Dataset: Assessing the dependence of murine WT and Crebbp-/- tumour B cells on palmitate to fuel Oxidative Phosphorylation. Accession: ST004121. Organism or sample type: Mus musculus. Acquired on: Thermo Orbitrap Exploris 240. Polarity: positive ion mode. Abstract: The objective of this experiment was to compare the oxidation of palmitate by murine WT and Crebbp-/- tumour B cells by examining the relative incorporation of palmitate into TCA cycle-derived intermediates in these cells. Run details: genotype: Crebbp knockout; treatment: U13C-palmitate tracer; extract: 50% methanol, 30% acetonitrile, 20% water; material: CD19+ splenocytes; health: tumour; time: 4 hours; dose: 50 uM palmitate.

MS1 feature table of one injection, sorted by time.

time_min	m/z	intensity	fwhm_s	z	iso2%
9.84	105.110	8.7e4	11	-	-
9.84	283.019	7.4e4	9	-	-
9.88	290.123	9.2e4	134	-	-
9.88	452.844	9.2e4	38	-	-
9.89	118.086	1.0e6	17	1	-
9.89	212.110	6.1e4	12	-	-
9.91	234.077	1.5e6	30	-	-
9.91	383.218	1.0e6	494	-	-
9.91	400.244	9.6e5	495	-	-
9.91	186.124	6.5e5	6	-	-
9.91	228.196	4.2e5	495	1	-
9.91	338.342	1.1e5	45	1	-
9.91	527.996	7.0e4	46	-	-
9.91	208.133	6.4e4	112	-	-
9.91	299.258	6.2e4	111	-	-
9.92	308.197	5.7e4	78	-	-
9.94	510.008	7.7e4	31	-	-
9.95	275.935	1.5e5	111	-	-
9.95	744.083	7.8e4	16	-	-
9.97	354.867	7.3e4	84	-	-
9.98	719.091	1.1e5	36	1	-
9.98	199.128	9.6e4	12	-	-
10.00	725.926	9.1e4	28	-	-
10.03	605.980	8.6e4	21	-	-
10.05	194.118	1.3e6	10	-	-
10.05	513.020	9.8e4	35	-	-
10.06	198.120	3.0e5	61	2	-
10.06	489.998	7.2e4	33	-	-
10.08	529.985	3.5e5	42	-	-
10.11	212.099	7.8e5	12	-	-
10.11	529.973	1.8e5	50	1	-
10.11	570.999	1.3e5	52	-	-
10.11	291.082	1.0e5	7	-	-
10.11	265.112	8.1e4	18	-	-
10.12	234.077	1.5e6	13	-	-
10.12	212.090	4.3e5	10	-	-
10.12	212.102	4.0e5	5	-	-
10.12	404.026	2.9e5	18	-	-
10.14	136.062	4.1e5	51	-	-
10.16	426.007	7.5e4	17	-	-
10.16	212.110	7.1e4	11	-	-
10.17	238.038	6.5e4	6	-	-
10.17	289.139	6.4e4	74	-	-
10.19	186.124	5.2e5	21	-	-
10.19	211.169	6.4e4	234	-	-
10.19	458.182	6.1e4	87	-	-
10.20	746.099	1.0e5	8	-	-
10.22	202.078	1.4e6	54	-	-
10.22	206.117	1.1e5	40	-	-
10.22	444.032	6.6e4	8	-	-
10.23	212.138	7.8e4	10	-	-
10.25	194.085	9.7e5	21	-	-
10.25	559.158	2.4e5	106	-	-
10.25	590.090	1.5e5	8	-	-
10.25	613.160	1.1e5	10	-	-
10.26	184.074	6.0e5	8	-	-
10.26	212.077	7.3e4	6	-	-
10.28	212.105	1.9e5	28	-	-
10.28	612.182	6.1e4	234	-	-
10.34	247.094	1.9e5	91	-	-
10.37	354.027	8.3e4	7	-	-
10.37	262.898	5.7e4	15	-	-
10.39	142.939	1.1e5	8	-	-
10.40	212.139	6.2e4	7	-	-
10.40	212.054	5.6e4	6	-	-
10.44	452.003	5.9e4	18	-	-
10.47	194.118	1.3e6	6	-	-
10.47	194.085	9.3e5	11	-	-
10.47	146.081	7.5e4	398	-	-
10.50	212.089	4.0e5	21	-	-
10.51	203.150	6.1e5	11	1	-
10.51	212.089	4.6e5	26	-	-
10.51	262.907	1.4e5	94	-	-
10.53	98.071	2.9e5	4	-	-
10.53	103.087	2.2e5	5	-	-
10.53	85.076	1.5e5	5	-	-
10.53	290.072	5.6e4	44	-	-
10.58	118.086	7.0e5	19	-	-
10.58	310.009	9.4e4	9	-	-
10.58	172.133	8.8e4	273	-	-
10.59	194.118	1.4e6	15	-	-
10.59	186.124	5.8e5	24	-	-
10.64	244.191	8.9e4	216	-	-
10.64	606.085	8.3e4	9	-	-
10.66	185.112	8.7e4	47	-	-
10.67	444.032	4.5e5	25	1	-
10.69	177.958	9.2e4	131	-	-
10.70	424.187	1.2e5	204	-	-
10.70	484.976	8.8e4	40	-	-
10.70	212.138	7.7e4	4	-	-
10.72	466.014	9.7e4	21	-	-
10.73	297.917	7.4e4	108	-	-
10.73	506.958	6.1e4	28	-	-
10.75	194.085	9.7e5	6	-	-
10.75	502.003	1.2e5	47	-	-
10.83	194.085	8.8e5	6	-	-
10.85	194.118	1.2e6	7	-	-
10.85	391.284	1.4e5	10	1	-
10.86	486.281	7.2e4	112	-	-
10.89	118.086	7.9e5	24	-	-
10.93	212.052	8.5e4	43	-	-
10.97	189.160	1.1e6	11	1	-
10.97	452.013	1.0e5	86	-	-
10.99	185.128	7.1e4	19	-	-
11.01	194.118	1.4e6	11	-	-
11.01	194.085	1.1e6	16	-	-
11.01	186.124	5.8e5	42	-	-
11.01	369.250	1.5e5	13	-	-
11.04	212.138	7.4e4	67	-	-
11.04	175.133	6.4e4	224	-	-
11.07	142.948	2.5e5	126	-	-
11.09	357.250	2.5e5	12	1	-
11.09	105.074	1.5e5	176	-	-
11.10	194.118	1.4e6	6	-	-
11.10	179.128	1.5e5	11	2	-
11.10	714.727	9.4e4	22	-	-
11.15	714.977	6.3e4	15	-	-
11.17	410.031	9.8e4	136	-	-
11.18	194.118	1.1e6	5	-	-
11.18	300.892	9.1e4	92	-	-
11.21	598.068	1.2e5	9	1	-
11.21	603.024	5.7e4	8	-	-
11.23	259.957	5.7e4	143	-	-
11.24	243.158	7.3e4	11	-	-
11.26	194.085	9.2e5	7	-	-
11.26	203.007	2.0e5	137	-	-
11.28	194.118	1.2e6	7	-	-
11.29	118.086	6.7e5	5	-	-
11.29	779.519	8.6e4	9	-	-
11.29	543.142	7.2e4	116	-	-
11.32	212.089	3.6e5	21	-	-
11.32	215.094	2.2e5	56	-	-
11.34	276.196	4.2e5	395	1	-
11.34	133.097	1.7e5	18	-	-
11.34	714.560	8.9e4	11	3	-
11.34	714.643	8.4e4	39	-	-
11.34	425.363	6.6e4	6	-	-
11.34	315.301	5.8e4	33	-	-
11.36	194.085	8.9e5	6	-	-
11.36	212.089	3.8e5	26	-	-
11.37	194.118	1.2e6	6	-	-
11.37	118.086	7.0e5	8	-	-
11.37	714.811	9.7e4	9	-	-
11.45	194.118	1.3e6	4	-	-
11.45	194.085	9.5e5	4	-	-
11.45	118.086	7.6e5	9	-	-
11.45	240.142	8.9e4	325	-	-
11.49	212.110	6.6e4	21	-	-
11.52	212.054	5.9e4	24	-	-
11.55	218.984	2.3e5	172	-	-
11.57	194.118	1.2e6	6	-	-
11.63	194.118	1.4e6	12	-	-
11.63	194.085	1.1e6	12	-	-
11.63	118.086	7.3e5	9	-	-
11.63	779.610	6.4e4	8	-	-
11.66	483.992	5.7e4	69	-	-
11.68	382.201	1.8e5	110	-	-
11.71	354.036	1.8e5	208	-	-
11.73	220.926	8.3e4	100	-	-
11.76	714.559	8.4e4	5	-	-
11.77	255.098	9.1e4	15	-	-
11.79	212.090	3.4e5	10	-	-
11.79	370.001	8.8e4	85	-	-
11.79	176.924	6.0e4	154	-	-
11.82	405.200	3.5e5	106	-	-
11.85	212.109	8.0e4	14	-	-
11.87	261.121	7.5e4	90	-	-
11.88	194.118	1.2e6	9	-	-
11.88	194.085	9.2e5	9	-	-
11.88	118.086	7.3e5	9	-	-
11.88	88.076	3.1e5	338	-	-
11.90	246.181	4.7e5	12	1	-
11.95	118.086	6.3e5	5	-	-
11.95	316.162	6.3e4	112	-	-
11.95	467.978	5.7e4	68	-	-
11.97	201.973	8.9e4	122	-	-
11.98	194.118	1.2e6	6	-	-
11.98	212.088	3.9e5	21	-	-
12.00	421.174	6.0e4	77	-	-
12.01	523.998	8.2e4	64	-	-
12.01	212.113	5.7e4	13	-	-
12.03	118.086	6.6e5	13	-	-
12.03	217.950	1.2e5	111	-	-
12.05	212.089	4.4e5	34	-	-
12.05	354.024	5.7e4	97	-	-
12.08	212.138	8.6e4	32	-	-
12.09	194.085	9.3e5	8	-	-
12.17	186.124	5.1e5	8	-	-
12.19	147.113	5.4e5	13	1	-
12.19	706.083	7.9e4	21	-	-
12.19	328.202	5.7e4	225	-	-
12.21	358.201	4.8e5	12	1	8
12.22	130.086	1.1e5	23	-	-
12.24	212.103	3.6e5	7	-	-
12.25	194.085	8.9e5	7	-	-
12.25	84.081	9.5e4	29	-	-
12.27	315.159	3.7e5	121	-	-
12.32	618.325	5.9e4	21	-	-
12.34	226.180	7.2e4	77	-	-
12.35	194.085	1.3e6	4	-	-
